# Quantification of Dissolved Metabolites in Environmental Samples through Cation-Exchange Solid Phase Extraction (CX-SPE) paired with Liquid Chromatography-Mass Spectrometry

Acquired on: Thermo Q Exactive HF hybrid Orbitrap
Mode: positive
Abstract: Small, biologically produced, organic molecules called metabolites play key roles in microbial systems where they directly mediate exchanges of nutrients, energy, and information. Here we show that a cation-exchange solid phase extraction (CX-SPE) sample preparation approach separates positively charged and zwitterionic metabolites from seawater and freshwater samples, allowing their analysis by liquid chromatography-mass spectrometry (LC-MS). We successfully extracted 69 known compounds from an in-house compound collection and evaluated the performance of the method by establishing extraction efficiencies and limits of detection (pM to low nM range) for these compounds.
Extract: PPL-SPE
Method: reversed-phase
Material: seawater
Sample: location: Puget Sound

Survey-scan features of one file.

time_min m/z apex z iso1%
4.43 272.186 1.4e5 - -
4.43 110.522 2.1e5 - -
4.44 322.186 9.9e4 - -
4.44 304.176 1.8e5 - -
4.46 276.144 1.3e5 - -
4.47 149.096 3.8e5 1 10
4.47 207.099 2.5e5 - -
4.47 308.207 1.2e5 - -
4.47 177.127 2.4e5 - -
4.47 280.176 1.5e5 - -
4.47 285.131 1.1e5 - -
4.47 263.149 9.9e4 - -
4.47 131.086 8.3e4 - -
4.47 159.117 6.6e4 - -
4.48 143.107 1.6e5 - -
4.48 342.191 1.3e5 - -
4.48 395.134 7.7e4 - -
4.48 301.191 2.6e5 - -
4.48 105.070 1.0e5 - -
4.48 232.191 1.0e5 - -
4.48 330.191 9.3e4 - -
4.48 314.160 9.2e4 - -
4.49 105.034 1.8e5 - -
4.49 125.096 2.0e5 - -
4.49 167.070 8.7e4 - -
4.50 397.150 9.0e4 - -
4.50 503.307 1.9e5 1 24
4.51 195.102 1.3e5 - -
4.51 133.101 1.1e5 - -
4.51 334.223 6.5e4 - -
4.51 548.365 1.7e5 1 26
4.51 164.107 1.1e5 - -
4.52 525.289 3.2e5 1 23
4.52 276.181 1.2e5 - -
4.52 328.176 7.3e4 - -
4.53 344.207 1.7e5 1 21
4.53 151.112 1.7e5 - -
4.53 232.170 8.4e4 - -
4.53 188.564 3.4e5 - -
4.53 197.117 2.6e5 - -
4.53 213.112 1.7e5 - -
4.53 177.091 7.8e4 - -
4.54 302.197 4.4e5 1 16
4.54 260.186 3.5e5 1 15
4.54 237.110 1.5e5 - -
4.54 230.139 9.8e4 - -
4.54 274.165 2.8e5 - -
4.54 137.096 2.3e5 - -
4.54 446.297 2.0e5 - -
4.54 258.170 1.9e5 - -
4.55 190.144 1.9e5 - -
4.55 147.564 8.3e4 - -
4.55 233.090 7.6e4 - -
4.55 135.554 6.6e4 - -
4.55 218.175 3.5e5 1 11
4.55 167.576 3.0e5 - -
4.55 252.091 3.0e5 - -
4.55 293.118 9.3e4 - -
4.55 127.112 7.5e4 - -
4.55 287.160 7.1e4 - -
4.55 156.068 7.0e4 - -
4.55 233.060 6.9e4 - -
4.55 268.063 6.4e4 - -
4.56 139.075 1.0e5 - -
4.56 304.212 1.0e5 - -
4.56 325.129 7.6e4 - -
4.56 444.187 6.5e4 - -
4.57 223.133 8.1e4 - -
4.57 299.149 8.1e4 - -
4.57 534.313 4.2e5 1 28
4.57 427.161 6.6e4 - -
4.58 182.191 2.0e5 - -
4.58 131.049 9.0e4 - -
4.60 274.202 3.2e5 1 14
4.61 385.318 1.3e5 - -
4.61 296.171 7.9e4 - -
4.62 340.260 4.6e5 1 16
4.62 430.265 2.6e5 1 20
4.62 288.181 1.8e5 - -
4.62 207.138 2.6e5 - -
4.62 185.117 2.5e5 - -
4.63 188.564 3.6e5 - -
4.63 202.144 1.2e5 - -
4.63 435.221 8.5e4 - -
4.64 139.112 2.4e5 - -
4.64 281.100 1.9e5 - -
4.64 111.081 1.7e5 - -
4.65 188.564 3.5e5 - -
4.65 241.107 1.8e5 - -
4.65 279.120 1.5e5 - -
4.66 157.122 1.9e5 - -
4.66 221.117 1.3e5 - -
4.66 351.144 1.1e5 - -
4.66 548.292 1.0e5 - -
4.66 355.139 8.1e4 - -
4.66 253.144 8.1e4 - -
4.66 341.160 6.7e4 - -
4.67 239.128 1.5e5 - -
4.67 123.117 1.0e5 - -
4.67 110.522 2.1e5 - -
4.68 246.207 1.5e5 - -
4.68 183.138 1.2e5 - -
4.68 165.128 1.0e5 - -
4.68 147.117 8.5e4 - -
4.68 161.060 7.5e4 - -
4.69 214.144 7.6e4 - -
4.69 260.186 2.0e5 - -
4.70 237.110 1.0e5 - -
4.70 242.175 4.8e5 1 15
4.70 229.144 1.3e5 - -
4.71 134.071 3.0e5 - -
4.71 179.107 3.0e5 1 12
4.71 215.128 1.6e5 - -
4.71 320.171 1.1e5 - -
4.71 274.202 3.4e5 - -
4.71 193.123 1.3e5 - -
4.71 335.124 1.1e5 - -
4.71 348.202 1.1e5 - -
4.71 251.126 7.9e4 - -
4.72 211.133 1.1e5 - -
4.72 367.139 1.0e5 - -
4.73 191.107 6.5e4 - -
4.73 271.118 8.9e4 - -
4.73 196.063 6.4e4 - -
4.74 288.144 1.4e5 - -
4.74 158.570 9.1e4 - -
4.74 135.554 7.3e4 - -
4.74 293.118 6.4e4 - -
4.74 252.091 3.3e5 - -
4.74 190.144 2.9e5 - -
4.74 218.175 2.5e5 - -
4.74 257.139 1.8e5 - -
4.74 127.112 8.8e4 - -
4.74 147.564 7.2e4 - -
4.74 113.097 6.9e4 - -
4.74 268.063 6.6e4 - -
4.75 167.576 2.5e5 - -
4.75 138.057 1.2e5 - -
4.75 340.197 1.5e5 - -
4.75 345.152 6.9e4 - -
4.76 154.123 7.2e4 - -
4.77 399.165 6.7e4 - -
4.77 288.217 7.4e4 - -
4.79 379.139 9.4e4 - -
4.79 181.086 9.2e4 - -
4.79 165.074 8.4e4 - -
4.79 188.564 3.5e5 - -
4.79 569.315 1.7e5 - -
4.79 199.125 9.0e4 - -
4.79 592.391 7.8e4 - -
4.79 286.942 7.3e4 - -
4.80 137.988 1.6e5 - -
4.80 547.333 1.1e5 - -
4.80 409.150 8.6e4 - -
4.80 182.105 8.4e4 - -
4.80 425.181 7.3e4 - -
4.80 421.150 6.6e4 - -
4.80 106.066 2.1e5 - -
4.80 157.122 1.6e5 - -
4.80 297.134 9.8e4 - -
4.80 428.192 7.4e4 - -
4.80 327.144 6.8e4 - -
4.81 161.060 2.8e5 - -
4.81 165.091 2.2e5 - -
4.81 139.112 1.8e5 - -
4.81 425.145 7.5e4 - -
4.81 439.161 7.1e4 - -
4.81 137.096 4.5e5 - -
4.81 119.086 4.5e5 1 10
4.81 218.139 4.2e5 - -
4.81 134.071 2.0e5 - -
4.81 349.129 6.7e4 - -
4.82 183.102 2.9e5 - -
4.82 147.081 7.9e4 - -
4.82 222.550 6.8e4 - -
4.82 181.573 7.2e4 - -
4.84 153.128 1.3e5 - -
4.84 135.117 8.9e4 - -
4.84 426.176 6.5e4 - -
4.84 114.039 6.5e4 - -
4.84 384.166 7.1e4 - -
4.84 163.076 6.7e4 - -
4.85 248.150 8.9e4 - -
4.85 253.105 8.5e4 - -
4.85 276.181 8.4e4 - -
4.86 134.090 3.4e5 - -
4.86 578.339 2.4e5 1 30
4.86 490.323 1.2e5 - -
4.86 358.186 8.4e4 - -
4.86 214.123 6.5e4 - -
4.87 195.102 9.2e4 - -
4.87 113.096 8.8e4 - -
4.88 183.111 1.8e5 - -
4.88 370.186 8.8e4 - -
4.89 136.103 3.0e5 - -
4.89 110.522 2.2e5 - -
4.89 183.115 1.1e5 - -
4.89 137.112 1.0e5 - -
4.89 441.176 9.7e4 - -
4.89 398.181 8.2e4 - -
4.89 143.066 7.5e4 - -
4.89 266.061 7.3e4 - -
4.89 230.118 6.6e4 - -
4.90 151.556 3.2e5 - -
4.90 172.070 2.0e5 2 22
4.90 316.176 1.4e5 - -
4.90 272.186 1.3e5 - -
4.90 220.589 1.1e5 - -
4.90 244.155 1.1e5 - -
4.90 344.171 9.9e4 - -
4.90 304.212 9.7e4 - -
4.90 414.176 8.3e4 - -
4.90 342.129 8.2e4 - -
4.90 160.060 4.9e5 2 16
4.90 306.081 4.7e5 1 14
4.90 122.089 3.3e5 - -
4.90 237.083 2.2e5 2 30
4.90 301.102 2.2e5 - -
4.90 314.196 1.6e5 - -
4.90 200.076 1.4e5 - -
4.90 296.052 1.3e5 - -
4.90 440.171 1.1e5 - -
4.90 183.106 8.9e4 - -
4.90 152.071 6.9e4 - -
4.91 139.547 2.7e5 - -
4.91 163.579 1.4e5 - -
4.91 148.552 1.3e5 - -
4.91 399.144 9.6e4 - -
4.91 317.075 9.2e4 - -
4.91 130.542 8.3e4 - -
4.91 153.051 6.5e4 - -
4.91 151.092 4.9e5 - -
4.91 150.552 1.9e5 - -
4.91 172.153 1.5e5 - -
4.91 149.096 1.0e5 - -
4.91 132.078 9.8e4 - -
4.92 99.045 9.7e4 - -
4.92 123.097 8.7e4 - -
4.93 150.085 8.3e4 - -
4.93 147.062 8.1e4 - -
4.93 186.149 6.6e4 - -
4.94 127.112 5.0e5 - -
4.94 167.576 1.2e5 - -
4.94 592.318 8.7e4 - -
4.95 388.233 6.6e4 - -
4.95 384.202 7.8e4 - -
4.96 290.196 8.6e4 - -
4.97 474.292 3.9e5 1 26
4.98 479.247 1.3e5 - -
4.98 187.133 8.2e4 - -
5.00 434.275 1.4e5 - -
5.00 339.144 9.3e4 - -
5.00 241.144 1.2e5 - -
5.00 346.186 1.0e5 - -
5.00 286.201 6.6e4 - -
5.02 372.202 7.4e4 - -
5.02 608.386 2.4e5 1 29
5.02 199.133 7.7e4 - -
5.03 110.522 2.0e5 - -
5.03 388.197 1.0e5 - -
5.03 358.223 8.0e4 - -
5.03 295.155 6.9e4 - -
5.03 283.154 1.2e5 - -
5.03 369.155 9.3e4 - -
5.04 326.254 3.3e5 1 15
5.04 274.201 1.5e5 - -
5.04 173.117 1.1e5 - -
5.05 188.564 3.5e5 - -
5.05 354.285 2.2e5 - -
5.05 247.144 9.7e4 - -
5.08 360.238 3.4e5 1 17
5.09 622.365 8.4e4 - -
5.09 315.181 6.8e4 - -
5.10 110.522 2.5e5 - -
5.10 280.176 6.4e4 - -
5.10 245.139 2.7e5 - -
5.10 195.138 1.8e5 - -
5.11 227.128 1.8e5 - -
5.11 382.186 6.9e4 - -
5.11 149.023 2.4e5 - -
5.11 213.149 1.7e5 - -
5.11 276.217 1.6e5 - -
5.12 189.112 2.7e5 - -
5.12 171.102 2.4e5 - -
5.12 175.573 2.4e5 2 19
5.12 125.096 1.6e5 - -
5.12 109.065 1.3e5 - -
5.12 211.094 6.8e4 - -
5.13 155.060 4.1e5 2 14
5.13 201.112 2.7e5 - -
5.13 218.139 2.7e5 - -
5.13 221.060 2.4e5 - -
5.13 268.086 2.2e5 - -
5.13 137.060 1.8e5 - -
5.13 309.112 1.5e5 - -
5.13 246.170 2.6e5 1 17
5.13 386.181 7.6e4 - -
5.13 321.134 6.5e4 - -
5.14 332.207 1.5e5 - -
5.14 311.149 7.9e4 - -
5.14 223.094 7.0e4 - -
5.15 362.218 9.6e4 - -
5.15 334.186 8.4e4 - -
5.16 216.160 7.0e4 - -
5.16 356.207 6.4e4 - -
5.17 181.122 2.7e5 - -
5.17 199.133 1.7e5 - -
5.18 244.191 2.1e5 - -
5.18 309.134 8.1e4 - -
5.19 407.171 8.0e4 - -
5.19 258.207 1.1e5 - -
5.19 377.160 8.9e4 - -
5.20 384.223 7.5e4 - -
5.21 269.139 1.3e5 - -
5.21 330.228 1.4e5 - -
5.22 251.125 2.9e5 - -
5.22 211.133 2.5e5 - -
5.22 144.138 1.9e5 - -
5.22 374.218 1.3e5 - -
5.22 229.144 1.2e5 - -
5.22 346.223 1.1e5 - -
5.22 393.155 9.3e4 - -
5.22 272.186 8.3e4 - -
5.22 400.197 7.7e4 - -
5.23 161.565 8.0e4 - -
5.24 518.318 3.1e5 1 26
5.24 381.155 1.1e5 - -
5.25 523.273 7.0e4 - -
5.26 362.218 1.6e5 - -
5.27 225.149 1.2e5 - -
5.28 207.138 6.4e4 - -
5.28 232.155 1.8e5 - -
5.28 215.128 1.0e5 - -
5.28 395.171 1.0e5 - -
5.28 354.191 6.4e4 - -
5.29 260.186 2.1e5 - -
5.29 302.197 1.8e5 - -
5.29 184.133 1.2e5 - -
5.29 202.144 8.1e4 - -
5.29 274.165 7.9e4 - -
5.30 334.186 1.2e5 - -
5.30 124.041 1.1e5 - -
5.30 257.139 7.6e4 - -
5.30 286.201 7.2e4 - -
5.31 176.573 7.7e4 - -
5.32 193.123 2.3e5 - -
5.32 156.060 2.3e5 - -
5.32 233.079 1.4e5 - -
5.33 211.097 1.1e5 - -
5.33 149.079 9.3e4 - -
5.33 411.165 9.0e4 - -
5.33 256.155 6.6e4 - -
5.33 332.171 3.7e5 1 17
5.33 149.060 2.8e5 - -
5.33 147.117 1.5e5 - -
5.33 139.075 1.5e5 - -
5.33 361.140 1.2e5 - -
5.34 229.144 2.9e5 - -
5.34 251.125 2.4e5 1 21
5.34 149.133 8.5e4 - -
5.34 360.202 4.2e5 1 16
5.35 423.165 8.2e4 - -
5.35 315.144 7.7e4 - -
5.35 363.144 7.2e4 - -
5.35 188.564 3.6e5 - -
5.35 290.196 1.0e5 - -
5.35 262.165 8.5e4 - -
5.36 209.118 1.1e5 - -
5.36 110.522 2.7e5 - -
5.37 152.098 9.1e4 - -
5.37 291.134 1.6e5 - -
5.37 213.149 1.2e5 - -
5.39 188.564 3.8e5 - -
5.39 337.165 9.4e4 - -
5.39 211.133 4.9e5 1 13
5.39 123.097 1.3e5 - -
5.40 246.170 1.2e5 - -
5.42 180.175 1.4e5 - -
5.42 213.146 8.7e4 - -
5.42 236.222 8.6e4 - -
5.42 163.148 7.2e4 - -
5.42 244.134 7.2e4 - -
5.42 435.165 6.5e4 - -
5.42 335.149 7.9e4 - -
5.43 188.564 4.1e5 - -
5.43 260.186 1.7e5 - -
5.43 191.164 1.3e5 - -
5.43 215.128 1.2e5 - -
5.44 146.060 2.9e5 - -
5.44 123.117 1.8e5 - -
5.44 383.170 8.5e4 - -
5.46 398.218 7.0e4 - -
5.46 410.181 6.5e4 - -
5.47 396.202 7.3e4 - -
5.47 562.344 1.4e5 - -
5.47 294.134 8.4e4 - -
5.48 362.218 7.6e4 - -
5.48 365.160 1.0e5 - -
5.48 237.102 8.5e4 - -
5.49 412.197 7.6e4 - -
